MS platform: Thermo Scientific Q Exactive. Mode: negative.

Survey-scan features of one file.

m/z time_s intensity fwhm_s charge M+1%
176.009 777 7.1e4 16 - -
341.094 777 6.0e4 13 - -
309.068 777 5.8e4 10 - -
287.086 777 5.8e4 9 - -
216.019 777 5.0e4 20 - -
276.040 777 5.0e4 14 - -
249.016 777 4.9e4 16 - -
363.077 777 4.6e4 13 - -
147.946 777 4.2e4 21 - -
94.951 777 4.2e4 16 - -
123.902 779 4.0e5 17 - -
102.056 779 2.0e5 11 - -
294.013 779 1.2e5 16 - -
233.992 779 1.0e5 17 - -
400.132 779 9.6e4 11 - -
303.131 779 7.6e4 14 - -
127.897 779 6.1e4 36 - -
89.926 779 5.3e4 16 - -
296.009 779 4.5e4 16 - -
129.039 779 4.2e4 64 - -
235.987 779 3.8e4 19 - -
292.016 780 3.5e5 14 - -
125.900 780 1.7e5 30 - -
125.899 780 1.3e5 19 - -
242.098 780 1.1e5 26 - -
334.063 780 8.0e4 14 - -
175.061 780 5.7e4 13 - -
235.974 780 4.0e4 57 - -
157.051 780 3.7e4 155 - -
462.115 782 2.8e5 6 - -
197.568 782 1.9e5 7 - -
196.994 782 1.2e5 70 - -
114.936 782 9.9e4 250 - -
185.082 782 6.0e4 165 - -
300.002 782 5.3e4 13 - -
214.039 782 4.2e4 16 - -
135.030 782 4.1e4 14 - -
147.030 783 1.1e5 13 - -
205.072 783 4.3e4 19 - -
192.911 784 2.7e5 13 - -
259.982 784 1.0e5 4 - -
203.056 784 8.0e4 7 - -
97.930 784 5.1e4 8 - -
191.056 784 3.7e4 79 - -
492.879 786 1.4e5 10 - -
140.963 786 1.0e5 46 - -
528.950 786 1.0e5 7 - -
122.022 786 7.4e4 26 - -
116.888 786 6.8e4 14 - -
112.040 786 4.6e4 14 - -
99.009 786 4.1e4 23 - -
314.877 787 2.7e5 8 - -
257.845 787 2.4e5 6 - -
218.905 787 2.3e5 10 - -
176.917 787 2.2e5 6 - -
98.924 787 1.5e5 6 - -
456.808 787 1.5e5 10 - -
236.884 787 9.7e4 6 - -
330.842 787 8.8e4 7 - -
100.960 787 7.4e4 6 - -
178.951 787 6.9e4 8 - -
409.001 787 6.9e4 7 - -
470.898 787 6.6e4 6 - -
198.919 787 5.4e4 6 - -
152.918 787 5.0e4 8 - -
180.942 787 3.9e4 10 - -
131.084 787 3.7e4 58 - -
260.839 789 3.9e5 6 1 15
261.835 789 2.2e5 7 - -
254.894 789 1.6e5 6 - -
98.987 789 1.3e5 7 - -
292.895 789 1.3e5 6 - -
156.927 789 1.1e5 8 - -
180.883 789 9.9e4 6 - -
132.900 789 9.0e4 17 - -
276.842 789 8.4e4 6 - -
232.883 789 8.3e4 10 - -
176.933 789 6.4e4 7 - -
198.884 789 6.0e4 7 - -
177.888 789 6.0e4 6 - -
236.971 789 5.8e4 66 - -
217.909 789 4.2e4 10 - -
116.934 789 4.0e4 41 - -
135.895 790 2.1e5 16 - -
197.885 790 2.0e5 8 - -
137.892 790 8.5e4 14 - -
143.916 790 8.4e4 20 - -
116.969 790 8.1e4 13 - -
95.952 790 7.5e4 6 - -
338.855 790 5.6e4 10 - -
162.020 790 5.3e4 151 - -
226.830 790 5.0e4 8 - -
283.044 791 1.7e5 6 - -
358.841 791 1.7e5 7 - -
320.828 791 1.4e5 6 - -
294.831 791 1.3e5 6 - -
130.060 791 1.1e5 17 - -
194.891 791 1.0e5 7 - -
198.881 791 9.7e4 7 - -
158.939 791 9.5e4 27 - -
